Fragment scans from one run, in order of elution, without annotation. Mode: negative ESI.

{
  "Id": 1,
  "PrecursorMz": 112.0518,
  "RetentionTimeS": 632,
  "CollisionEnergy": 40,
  "peaks": [[110.0366, 6], [112.0519, 1000]]
}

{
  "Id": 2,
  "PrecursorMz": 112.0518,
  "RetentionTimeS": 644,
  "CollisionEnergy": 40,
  "peaks": [[112.0518, 1000]]
}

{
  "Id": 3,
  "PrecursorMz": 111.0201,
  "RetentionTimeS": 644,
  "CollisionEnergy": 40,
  "peaks": [[59.6860, 111], [68.2053, 119], [71.2030, 126], [81.8808, 130], [93.5723, 134], [111.0203, 1000]]
}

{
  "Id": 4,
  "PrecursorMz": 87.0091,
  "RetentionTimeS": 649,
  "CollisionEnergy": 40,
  "peaks": [[86.8630, 498], [87.0090, 1000], [87.0454, 671]]
}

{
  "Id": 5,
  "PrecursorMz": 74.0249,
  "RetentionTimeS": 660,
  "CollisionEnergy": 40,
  "peaks": [[52.3765, 43], [59.1330, 39], [66.3315, 38], [68.1431, 41], [69.7671, 42], [74.0250, 1000]]
}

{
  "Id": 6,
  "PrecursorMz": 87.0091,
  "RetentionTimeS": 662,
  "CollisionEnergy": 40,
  "peaks": [[56.6965, 411], [70.1906, 441], [87.0088, 1000]]
}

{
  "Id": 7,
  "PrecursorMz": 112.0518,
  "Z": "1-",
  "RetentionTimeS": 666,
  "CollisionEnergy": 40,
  "peaks": [[69.0097, 6], [112.0518, 1000]]
}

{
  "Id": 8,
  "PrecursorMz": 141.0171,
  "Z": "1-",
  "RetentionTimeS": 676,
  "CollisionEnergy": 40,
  "peaks": [[59.0138, 1000]]
}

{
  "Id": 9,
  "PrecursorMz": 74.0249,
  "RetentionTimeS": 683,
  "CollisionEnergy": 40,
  "peaks": [[65.9358, 23], [74.0250, 1000]]
}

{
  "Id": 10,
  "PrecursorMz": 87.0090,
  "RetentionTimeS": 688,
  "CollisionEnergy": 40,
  "peaks": [[51.0388, 122], [62.9412, 156], [87.0092, 1000]]
}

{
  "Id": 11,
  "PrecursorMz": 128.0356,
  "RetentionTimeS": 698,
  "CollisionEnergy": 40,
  "peaks": [[68.0997, 19], [128.0356, 1000]]
}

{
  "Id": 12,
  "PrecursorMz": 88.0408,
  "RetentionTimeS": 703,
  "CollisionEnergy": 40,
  "peaks": [[82.2906, 17], [88.0408, 1000]]
}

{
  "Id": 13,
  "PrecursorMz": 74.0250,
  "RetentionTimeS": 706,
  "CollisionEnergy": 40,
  "peaks": [[62.1936, 17], [74.0250, 1000]]
}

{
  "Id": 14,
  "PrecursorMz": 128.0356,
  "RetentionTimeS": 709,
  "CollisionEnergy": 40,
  "peaks": [[128.0356, 1000]]
}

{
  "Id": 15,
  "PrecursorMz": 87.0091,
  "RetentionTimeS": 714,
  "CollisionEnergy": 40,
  "peaks": [[59.9550, 136], [87.0092, 1000]]
}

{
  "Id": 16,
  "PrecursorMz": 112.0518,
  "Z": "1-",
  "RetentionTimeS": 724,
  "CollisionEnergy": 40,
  "peaks": [[68.9959, 33], [112.0519, 1000]]
}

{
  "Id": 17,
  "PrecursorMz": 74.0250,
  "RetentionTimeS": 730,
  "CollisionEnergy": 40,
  "peaks": [[56.1033, 19], [67.1042, 23], [74.0250, 1000]]
}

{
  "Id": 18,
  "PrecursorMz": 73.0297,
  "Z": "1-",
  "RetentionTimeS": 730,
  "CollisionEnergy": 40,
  "peaks": [[72.9932, 56], [73.0297, 1000]]
}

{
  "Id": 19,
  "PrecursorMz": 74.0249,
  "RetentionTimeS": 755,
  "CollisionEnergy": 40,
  "peaks": [[74.0250, 1000]]
}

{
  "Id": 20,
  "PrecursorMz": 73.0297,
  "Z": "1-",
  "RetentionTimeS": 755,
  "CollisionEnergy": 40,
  "peaks": [[72.9933, 58], [73.0297, 1000]]
}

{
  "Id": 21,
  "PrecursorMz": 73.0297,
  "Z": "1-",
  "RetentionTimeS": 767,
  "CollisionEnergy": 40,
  "peaks": [[59.3663, 24], [73.0297, 1000]]
}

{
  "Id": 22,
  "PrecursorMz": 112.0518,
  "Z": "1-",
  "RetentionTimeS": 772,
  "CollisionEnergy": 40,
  "peaks": [[58.0766, 7], [112.0519, 1000]]
}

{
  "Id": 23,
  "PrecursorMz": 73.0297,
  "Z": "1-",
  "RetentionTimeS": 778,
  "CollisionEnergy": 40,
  "peaks": [[68.2725, 28], [73.0297, 1000]]
}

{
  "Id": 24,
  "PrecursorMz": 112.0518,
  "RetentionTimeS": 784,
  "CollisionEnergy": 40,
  "peaks": [[112.0518, 1000]]
}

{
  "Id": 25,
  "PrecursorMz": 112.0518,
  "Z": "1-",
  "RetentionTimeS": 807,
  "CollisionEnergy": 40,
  "peaks": [[112.0518, 1000]]
}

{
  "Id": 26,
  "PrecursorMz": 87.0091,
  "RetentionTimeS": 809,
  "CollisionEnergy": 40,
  "peaks": [[50.7403, 110], [50.8725, 114], [67.2744, 113], [77.6507, 146], [81.5981, 134], [87.0090, 1000]]
}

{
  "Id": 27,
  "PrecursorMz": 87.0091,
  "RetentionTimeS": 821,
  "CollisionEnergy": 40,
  "peaks": [[55.0093, 109], [70.2580, 129], [87.0091, 1000]]
}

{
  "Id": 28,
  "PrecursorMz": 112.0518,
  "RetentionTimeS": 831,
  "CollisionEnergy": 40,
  "peaks": [[68.9958, 12], [112.0518, 1000]]
}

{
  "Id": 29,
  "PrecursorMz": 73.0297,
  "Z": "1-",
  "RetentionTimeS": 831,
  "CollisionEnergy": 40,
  "peaks": [[67.5123, 30], [73.0297, 1000]]
}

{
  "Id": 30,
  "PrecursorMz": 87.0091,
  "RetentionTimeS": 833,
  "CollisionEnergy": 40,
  "peaks": [[53.1929, 107], [54.3877, 108], [55.0902, 103], [69.2421, 121], [73.3354, 142], [73.6475, 125], [83.6123, 113], [87.0093, 1000]]
}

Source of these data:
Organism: Mus musculus
Instrument: Thermo Q Exactive Plus Orbitrap
Genotype: wild type
Time: 16 hours
Dose: 20 ng/mL
Material: bone marrow-derived macrophages
Treatment: IL-4
Sample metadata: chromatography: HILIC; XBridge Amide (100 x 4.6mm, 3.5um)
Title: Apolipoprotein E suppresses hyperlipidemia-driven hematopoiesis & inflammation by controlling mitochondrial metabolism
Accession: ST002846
